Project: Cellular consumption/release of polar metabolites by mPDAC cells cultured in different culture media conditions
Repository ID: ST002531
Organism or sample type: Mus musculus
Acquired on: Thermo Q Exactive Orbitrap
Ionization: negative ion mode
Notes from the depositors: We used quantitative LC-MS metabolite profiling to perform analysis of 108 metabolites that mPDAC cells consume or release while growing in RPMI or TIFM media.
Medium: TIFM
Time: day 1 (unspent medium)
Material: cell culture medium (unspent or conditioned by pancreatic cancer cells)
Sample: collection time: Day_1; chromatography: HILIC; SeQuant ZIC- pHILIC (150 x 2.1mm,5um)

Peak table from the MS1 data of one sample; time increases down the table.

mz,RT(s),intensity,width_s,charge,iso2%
462.100,577,5.9e4,13,-,-
238.130,577,4.7e4,9,-,-
523.274,577,4.2e4,9,-,-
165.042,577,3.3e4,18,-,-
257.035,577,3.3e4,11,-,-
116.073,577,3.2e4,6,-,-
197.527,577,2.8e4,51,-,-
188.434,577,2.6e4,6,-,-
411.498,577,2.4e4,11,-,-
74.219,577,2.3e4,27,-,-
372.133,578,1.8e5,21,-,-
316.148,578,1.5e5,13,-,-
96.974,578,7.8e4,11,-,-
217.021,578,6.0e4,8,-,-
130.088,578,5.2e4,51,-,-
159.537,578,4.5e4,11,-,-
676.329,578,4.0e4,11,-,-
256.238,578,3.2e4,33,-,-
98.803,578,2.4e4,12,-,-
77.970,578,1.9e4,11,-,-
105.039,579,2.1e5,26,-,-
268.106,579,1.5e5,12,-,-
141.992,579,9.0e4,18,-,-
212.067,579,6.9e4,12,-,-
88.033,579,6.8e4,7,-,-
94.972,579,5.9e4,21,-,-
545.256,579,5.7e4,14,-,-
211.075,579,4.9e4,13,-,-
83.014,579,4.9e4,22,-,-
91.030,579,4.0e4,14,-,-
215.067,579,3.6e4,8,-,-
350.358,579,3.4e4,8,-,-
116.036,579,3.0e4,14,-,-
94.993,579,2.8e4,19,-,-
127.898,579,2.8e4,14,-,-
176.458,579,2.4e4,18,-,-
340.952,579,2.4e4,11,-,-
80.141,579,2.1e4,29,-,-
365.143,580,2.6e5,13,-,-
85.030,580,2.4e5,25,-,-
123.049,580,2.1e5,22,-,-
463.097,580,1.9e5,18,1,-
546.176,580,1.7e5,9,-,-
553.193,580,1.6e5,9,-,-
222.064,580,1.6e5,13,-,-
282.036,580,1.4e5,16,-,-
125.025,580,1.1e5,24,-,-
264.074,580,1.1e5,14,-,-
248.074,580,9.8e4,22,-,-
204.058,580,9.4e4,18,-,-
215.021,580,7.9e4,16,-,-
332.110,580,6.1e4,12,-,-
295.010,580,5.8e4,7,-,-
225.063,580,4.7e4,21,-,-
385.119,580,3.5e4,18,-,-
160.063,580,3.4e4,7,-,-
275.120,580,3.1e4,11,-,-
154.949,580,2.8e4,26,-,-
86.022,580,2.3e4,34,-,-
133.802,580,2.2e4,14,-,-
361.010,582,2.6e5,18,-,-
95.015,582,1.4e5,16,-,-
149.056,582,1.3e5,24,-,-
194.047,582,1.3e5,13,-,-
141.018,582,1.1e5,9,-,-
74.024,582,1.1e5,13,-,-
360.014,582,8.8e4,12,-,-
239.025,582,8.7e4,13,-,-
445.086,582,7.5e4,16,-,-
552.195,582,4.2e4,9,-,-
358.109,582,3.8e4,13,-,-
97.030,582,2.9e4,14,-,-
876.378,582,2.8e4,7,-,-
99.419,582,2.5e4,27,-,-
201.040,583,6.1e4,15,-,-
526.122,583,5.0e4,5,-,-
381.104,583,4.9e4,5,-,-
184.074,583,4.6e4,21,-,-
135.046,583,4.5e4,28,-,-
87.046,583,4.0e4,12,-,-
142.997,583,3.8e4,9,-,-
541.074,583,3.0e4,16,-,-
99.046,583,2.7e4,15,-,-
98.940,583,2.3e4,9,-,-
98.783,583,2.0e4,11,-,-
87.009,584,1.8e5,26,-,-
94.978,584,1.3e5,19,-,-
96.985,584,1.0e5,12,-,-
277.061,584,5.2e4,7,-,-
336.165,584,5.1e4,8,-,-
753.674,584,4.8e4,12,-,-
417.191,584,4.6e4,16,-,-
153.018,584,4.2e4,7,-,-
523.384,584,3.0e4,12,-,-
235.956,584,2.8e4,5,-,-
150.050,584,2.1e4,7,-,-
288.078,585,1.5e5,9,-,-
124.003,585,1.4e5,5,-,-
356.092,585,1.2e5,12,-,-
90.028,585,9.5e4,25,-,-
159.479,585,8.4e4,24,-,-
83.015,585,5.9e4,19,-,-
75.009,585,5.6e4,31,-,-
166.064,585,3.9e4,11,-,-
163.051,585,3.5e4,9,-,-
104.004,585,3.1e4,25,-,-
362.011,585,3.0e4,9,-,-
411.495,585,2.7e4,9,-,-
179.037,585,2.2e4,15,-,-
331.148,586,2.1e5,9,-,-
292.061,586,1.3e5,9,-,-
382.051,586,5.8e4,7,-,-
136.087,586,3.1e4,33,-,-
109.239,586,2.3e4,11,-,-
88.799,586,2.2e4,19,-,-
82.637,586,2.2e4,26,-,-
423.935,587,7.3e4,16,-,-
111.021,587,4.3e4,35,-,-
229.046,587,3.4e4,12,-,-
238.130,587,3.1e4,5,-,-
74.843,587,2.0e4,42,-,-
145.057,589,1.4e5,14,-,-
135.032,589,1.0e5,24,-,-
167.045,589,9.8e4,12,-,-
124.027,589,7.7e4,9,-,-
492.123,589,5.7e4,11,-,-
73.030,589,4.3e4,29,-,-
206.012,589,4.0e4,11,-,-
166.028,589,3.8e4,7,-,-
137.992,589,3.4e4,18,-,-
301.905,589,2.6e4,29,-,-
395.754,589,2.5e4,20,-,-
173.091,589,2.4e4,11,-,-
93.443,589,2.4e4,14,-,-
87.592,589,2.4e4,14,-,-
81.552,589,2.3e4,7,-,-
115.955,589,2.2e4,8,-,-
72.690,589,2.2e4,7,-,-
149.076,590,1.7e5,13,-,-
178.074,590,1.1e5,20,-,-
123.988,590,8.1e4,7,-,-
313.096,590,5.0e4,20,-,-
107.226,590,4.7e4,6,-,-
291.133,590,4.3e4,8,-,-
152.084,590,3.3e4,8,-,-
228.053,590,3.1e4,11,-,-
273.002,590,3.1e4,6,-,-
469.739,590,3.0e4,19,-,-
132.069,591,1.1e5,14,-,-
286.062,591,7.4e4,15,-,-
151.077,591,5.5e4,8,-,-
244.967,591,5.3e4,29,-,-
143.109,591,3.2e4,14,-,-
168.701,591,2.9e4,7,-,-
121.884,591,2.8e4,18,-,-
142.052,591,2.3e4,11,-,-
203.058,591,2.3e4,15,-,-
94.774,591,2.2e4,27,-,-
340.545,591,2.1e4,8,-,-
108.013,592,1.3e5,12,-,-
275.095,592,1.2e5,11,-,-
146.060,592,1.2e5,13,-,-
123.990,592,1.1e5,6,-,-
128.011,592,7.1e4,6,-,-
521.037,592,6.6e4,18,-,-
201.073,592,4.8e4,12,-,-
166.995,592,4.7e4,18,-,-
865.164,592,4.6e4,15,-,-
159.537,592,4.6e4,25,-,-
98.026,592,4.1e4,18,-,-
396.022,592,4.0e4,9,-,-
646.054,592,4.0e4,14,-,-
662.390,592,3.8e4,19,-,-
107.594,592,2.8e4,16,-,-
384.526,592,2.8e4,5,-,-
94.969,592,2.7e4,24,-,-
119.313,592,2.7e4,47,-,-
260.735,592,2.4e4,9,-,-
683.181,593,1.4e5,12,-,-
94.984,593,1.4e5,13,-,-
145.069,593,1.3e5,7,-,-
127.017,593,8.8e4,18,-,-
273.082,593,8.0e4,15,-,-
624.072,593,7.4e4,14,-,-
637.910,593,7.3e4,19,-,-
192.020,593,7.2e4,14,-,-
119.018,593,6.5e4,12,-,-
501.052,593,5.3e4,9,-,-
749.089,593,4.3e4,13,-,-
555.109,593,4.0e4,11,-,-
523.370,593,3.6e4,29,-,-
264.923,593,2.9e4,25,-,-
103.004,593,2.5e4,11,-,-
121.110,593,2.4e4,15,-,-
124.022,594,2.6e5,13,-,-
502.059,594,1.3e5,14,-,-
124.017,594,7.8e4,13,-,-
94.991,594,7.7e4,13,-,-
121.030,594,6.4e4,15,-,-
145.047,594,4.6e4,7,-,-
350.359,594,3.5e4,21,-,-
287.175,594,3.3e4,41,-,-
224.252,594,3.3e4,8,-,-
138.000,594,3.3e4,9,-,-
586.763,594,3.3e4,51,-,-
127.024,594,3.0e4,8,-,-
79.106,594,2.4e4,32,-,-
85.251,594,2.4e4,27,-,-
73.602,594,2.0e4,18,-,-
127.062,596,1.3e5,19,-,-
752.093,596,8.9e4,12,-,-
874.105,596,5.4e4,6,-,-
374.040,596,4.6e4,15,-,-
192.245,596,3.2e4,33,-,-
97.521,596,3.0e4,37,-,-
88.770,596,2.4e4,20,-,-
753.729,596,2.4e4,8,-,-
125.008,597,2.5e5,19,-,-
499.055,597,1.8e5,14,-,-
128.011,597,1.4e5,12,-,-
125.005,597,1.2e5,16,-,-
115.005,597,1.2e5,15,-,-
129.016,597,8.9e4,17,-,-
94.973,597,5.7e4,21,-,-
188.106,597,5.5e4,12,-,-
771.071,597,3.6e4,8,-,-
115.603,597,2.9e4,25,-,-
164.001,598,1.7e5,20,-,-
254.024,598,7.9e4,13,-,-
877.109,598,6.4e4,9,-,-
505.062,598,5.7e4,14,-,-
553.756,598,4.8e4,8,-,-
464.179,598,3.3e4,12,-,-
629.072,598,3.3e4,14,-,-
902.094,598,3.2e4,5,-,-
541.275,598,2.8e4,18,-,-
115.936,598,2.5e4,14,-,-
74.844,598,2.0e4,8,-,-
123.993,599,1.4e5,8,-,-
255.031,599,1.2e5,13,-,-
627.076,599,8.4e4,14,-,-
207.991,599,7.0e4,12,-,-
94.991,599,5.9e4,13,-,-
80.966,599,5.8e4,35,-,-
111.948,599,5.0e4,11,-,-
899.089,599,4.0e4,7,-,-
649.057,599,3.8e4,13,-,-
180.118,599,3.7e4,11,-,-
896.086,599,3.3e4,9,-,-
652.061,599,2.3e4,11,-,-
113.037,600,1.2e5,14,-,-
311.112,600,6.7e4,21,-,-
256.063,600,6.2e4,9,-,-
524.040,600,5.8e4,20,-,-
755.096,600,5.4e4,12,-,-
408.048,600,3.7e4,8,-,-
87.046,600,3.4e4,18,-,-
78.968,600,2.4e4,14,-,-
340.998,600,2.4e4,6,-,-
193.543,600,2.0e4,8,-,-
329.092,600,2.0e4,5,-,-
123.997,602,8.9e4,18,-,-
774.074,602,3.2e4,15,-,-
138.021,602,3.1e4,11,-,-
137.025,602,3.0e4,18,-,-
341.982,602,3.0e4,8,-,-
777.078,602,2.8e4,5,-,-
399.026,602,2.6e4,13,-,-
160.063,602,2.4e4,14,-,-
157.125,602,2.3e4,15,-,-
115.966,602,2.3e4,11,-,-
95.985,602,2.1e4,27,-,-
81.553,602,2.0e4,12,-,-
100.041,603,1.4e5,31,-,-
104.004,603,3.4e4,20,-,-
116.036,603,3.1e4,13,-,-
86.044,603,2.4e4,17,-,-
97.989,603,2.0e4,18,-,-
205.037,604,1.1e5,13,-,-
173.011,604,1.1e5,12,-,-
111.010,604,1.1e5,12,-,-
145.052,604,6.3e4,30,-,-
167.005,604,4.7e4,20,-,-
163.036,604,4.6e4,18,-,-
117.050,604,2.3e4,11,-,-
124.025,604,2.1e4,6,-,-
245.090,605,1.8e5,15,-,-
320.097,605,8.0e4,9,-,-
401.950,605,5.0e4,8,-,-
419.960,605,2.9e4,14,-,-
866.865,605,2.6e4,14,-,-
194.078,606,2.5e5,12,-,-
458.183,606,7.1e4,14,-,-
144.068,606,6.9e4,27,-,-
132.925,606,6.1e4,14,-,-
150.088,606,5.6e4,14,-,-
313.073,606,5.0e4,11,-,-
197.086,606,4.9e4,9,-,-
170.047,606,3.7e4,18,-,-
310.999,606,3.2e4,7,-,-
157.015,606,3.1e4,13,-,-
242.963,606,2.4e4,13,-,-
298.974,607,2.6e5,15,1,-
274.010,607,1.2e5,17,-,-
82.030,607,9.7e4,37,-,-
305.014,607,7.6e4,15,-,-
166.064,607,5.1e4,9,-,-
258.984,607,3.7e4,13,-,-
418.004,607,3.6e4,6,-,-
275.120,607,3.6e4,9,-,-
753.679,607,3.3e4,9,-,-
168.701,607,3.2e4,14,-,-
248.074,607,2.5e4,18,-,-
223.052,607,2.3e4,11,-,-
378.957,609,9.9e4,11,1,-
301.978,609,9.5e4,12,1,-
369.048,609,6.5e4,8,-,-
276.934,609,4.3e4,18,-,-
159.031,609,4.3e4,34,-,-
236.955,609,4.0e4,13,-,-
103.016,609,2.0e4,8,-,-
74.025,610,2.4e5,4,-,-
299.971,610,2.4e5,14,-,-
116.929,610,1.1e5,14,-,-
302.975,610,9.1e4,13,-,-
221.055,610,6.7e4,13,-,-
260.982,610,4.1e4,11,-,-
177.071,610,3.5e4,18,-,-
362.025,610,3.0e4,9,-,-
292.061,610,1.9e4,12,-,-
154.949,611,2.1e5,12,-,-
313.933,611,7.0e4,12,-,-
254.884,611,6.1e4,13,-,-
211.933,611,2.9e4,11,-,-
141.021,611,2.8e4,8,-,-
287.914,611,2.7e4,8,-,-
237.952,611,2.7e4,12,-,-
174.956,612,1.7e5,12,-,-
270.105,612,1.4e5,15,-,-
94.984,612,1.1e5,17,-,-
286.914,612,1.1e5,12,-,-
209.936,612,8.7e4,12,-,-
225.101,612,4.8e4,12,-,-
195.907,612,4.4e4,15,-,-
258.923,612,4.0e4,27,-,-
181.046,612,3.7e4,19,-,-
75.070,612,2.7e4,6,-,-
292.894,612,2.7e4,5,-,-
423.930,612,2.6e4,11,-,-
163.989,612,2.0e4,12,-,-
170.998,613,1.8e5,24,-,-
319.030,613,1.0e5,12,1,-
288.911,613,6.6e4,12,-,-
252.886,613,6.1e4,13,-,-
293.178,613,6.0e4,15,-,-
77.015,613,5.7e4,53,-,-
310.905,613,5.2e4,8,-,-
233.926,613,5.1e4,11,-,-
138.060,613,4.2e4,11,-,-
453.930,613,3.8e4,7,-,-
234.924,613,3.4e4,8,-,-
254.090,613,2.9e4,6,-,-
122.969,613,2.8e4,8,-,-
128.998,613,2.7e4,17,-,-
251.034,613,2.5e4,9,-,-
215.058,613,2.2e4,7,-,-
227.080,613,2.1e4,9,-,-
212.930,613,2.1e4,8,-,-
194.907,615,2.5e5,17,-,-
282.012,615,1.6e5,6,-,-
358.991,615,1.1e5,7,-,-
265.085,615,7.8e4,13,-,-
225.112,615,7.8e4,9,-,-
280.000,615,7.2e4,6,-,-
115.041,615,6.7e4,34,-,-
217.085,615,5.9e4,8,-,-
249.998,615,5.4e4,7,-,-
284.140,615,4.5e4,11,-,-
238.130,615,4.4e4,19,-,-
280.008,615,4.4e4,7,-,-
272.885,615,4.1e4,13,-,-
184.063,615,3.6e4,66,-,-
199.002,615,3.3e4,25,-,-
290.121,615,3.2e4,7,-,-
130.958,615,3.0e4,14,-,-
189.078,615,2.9e4,24,-,-
74.994,615,2.8e4,26,-,-
189.042,615,2.7e4,13,-,-
227.131,615,2.4e4,18,-,-
324.046,615,2.3e4,7,-,-
316.113,616,1.7e5,11,-,-
279.002,616,1.1e5,7,-,-
136.045,616,1.1e5,9,-,-
283.010,616,9.8e4,6,-,-
247.992,616,8.8e4,11,-,-
355.981,616,8.1e4,6,-,-
203.035,616,6.8e4,7,-,-
188.094,616,6.5e4,15,-,-
293.131,616,5.3e4,6,-,-
169.100,616,5.0e4,42,-,-
